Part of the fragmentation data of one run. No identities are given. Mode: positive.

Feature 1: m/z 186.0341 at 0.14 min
10-100%:
55.9353, 84.9603, 90.9482, 121.0078, 128.9511, 163.0182, 163.9404, 181.0286
0-10%:
72.9377, 75.0268, 81.0706, 98.9759, 105.9352, 107.9509, 113.9641, 116.9519, 116.9859, 118.9435, 135.9452, 139.0183, 143.9970, 164.0299

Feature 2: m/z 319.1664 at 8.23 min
10-100%:
184.8891, 319.1666
0-10%:
90.9772, 91.8878, 252.8764

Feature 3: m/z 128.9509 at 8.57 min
10-100%:
77.9994, 87.0046, 113.9640
0-10%:
86.0070, 96.0098, 111.9687

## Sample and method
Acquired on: Q Exactive
Study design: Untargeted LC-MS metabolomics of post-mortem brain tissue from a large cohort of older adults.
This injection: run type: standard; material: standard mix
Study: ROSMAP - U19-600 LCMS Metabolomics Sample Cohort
